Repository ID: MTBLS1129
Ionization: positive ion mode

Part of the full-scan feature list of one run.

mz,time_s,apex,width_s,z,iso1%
247.894,656,4.7e3,4,-,-
246.864,656,4.6e3,2,-,-
166.469,656,4.6e3,14,-,-
131.930,657,9.7e3,44,-,-
307.904,657,6.1e3,15,-,-
145.956,657,5.5e3,34,-,-
195.960,657,5.7e3,44,-,-
111.971,658,1.3e4,14,-,-
248.897,658,6.5e3,4,-,-
323.878,658,5.2e3,30,-,-
219.899,658,7.0e3,4,-,-
246.861,658,4.0e3,4,-,-
202.997,658,4.0e3,14,-,-
295.881,659,4.2e3,33,-,-
277.870,660,5.3e3,2,-,-
88.950,660,1.9e4,2,-,-
198.939,660,1.7e4,1,-,-
77.037,660,9.5e3,1,-,-
350.835,660,9.4e3,3,-,-
280.094,660,7.9e3,2,-,-
229.142,660,5.7e3,1,-,-
216.949,660,5.0e3,3,-,-
287.889,660,2.1e4,23,-,-
142.969,660,1.3e4,5,-,-
200.995,660,1.2e4,28,-,-
259.895,661,9.0e3,2,-,-
247.891,661,4.5e3,13,-,-
236.942,661,8.2e3,14,-,-
260.922,661,5.3e3,3,-,-
219.896,663,5.9e3,3,-,-
305.900,663,5.7e3,29,-,-
236.070,663,1.8e4,8,-,-
155.988,664,4.4e3,2,-,-
219.899,664,6.4e3,27,-,-
142.082,665,1.2e4,21,-,-
146.976,665,4.5e3,32,-,-
248.900,665,5.2e3,9,-,-
260.925,666,4.7e3,3,-,-
247.894,668,4.6e3,7,-,-
279.092,668,5.8e3,14,-,-
155.976,669,4.5e3,4,-,-
155.980,669,4.9e3,3,-,-
307.902,669,4.1e3,7,-,-
272.929,669,3.5e3,3,-,-
258.890,670,6.6e3,5,-,-
260.925,670,4.3e3,5,-,-
276.895,672,5.6e3,4,-,-
316.056,672,4.5e3,3,-,-
259.895,673,4.7e3,2,-,-
232.927,673,4.7e3,3,-,-
220.166,673,3.5e3,4,-,-
259.892,674,4.3e3,4,-,-
307.907,674,4.2e3,8,-,-
273.951,675,1.1e4,25,-,-
248.900,675,4.1e3,8,-,-
155.977,676,3.9e3,3,-,-
261.898,677,4.2e3,9,-,-
260.925,677,4.2e3,5,-,-
218.977,677,4.8e3,2,-,-
236.939,677,8.3e3,8,-,-
261.895,678,3.8e3,3,-,-
232.930,679,4.4e3,2,-,-
218.974,679,5.1e3,2,-,-
307.902,679,3.6e3,7,-,-
279.096,680,4.8e3,2,-,-
236.942,681,7.1e3,3,-,-
273.951,681,1.3e4,21,-,-
261.895,681,3.5e3,2,-,-
220.023,682,3.9e3,14,-,-
236.939,683,7.1e3,4,-,-
237.077,683,3.6e3,4,-,-
273.955,684,1.2e4,3,-,-
236.942,684,7.1e3,4,-,-
218.974,684,4.5e3,3,-,-
248.904,684,3.8e3,3,-,-
272.936,685,3.9e3,3,-,-
261.898,685,3.8e3,15,-,-
220.026,685,3.9e3,2,-,-
232.930,686,4.8e3,8,-,-
257.979,688,4.5e3,5,-,-
220.023,688,4.4e3,9,-,-
261.895,688,3.6e3,3,-,-
218.974,688,4.1e3,2,-,-
237.074,689,4.0e3,3,-,-
307.902,689,3.6e3,4,-,-
279.907,689,3.9e3,3,-,-
88.952,690,2.7e4,2,-,-
198.939,690,1.8e4,1,-,-
77.037,690,1.8e4,1,-,-
100.111,690,1.2e4,1,-,-
231.907,690,1.1e4,2,-,-
350.832,690,1.1e4,2,-,-
368.839,690,6.1e3,1,-,-
258.886,690,4.9e3,3,-,-
229.142,690,4.0e3,3,-,-
302.074,690,3.7e3,3,-,-
236.939,690,7.6e3,23,-,-
142.975,691,1.3e4,8,-,-
307.905,691,3.7e3,7,-,-
126.991,692,4.0e3,3,-,-
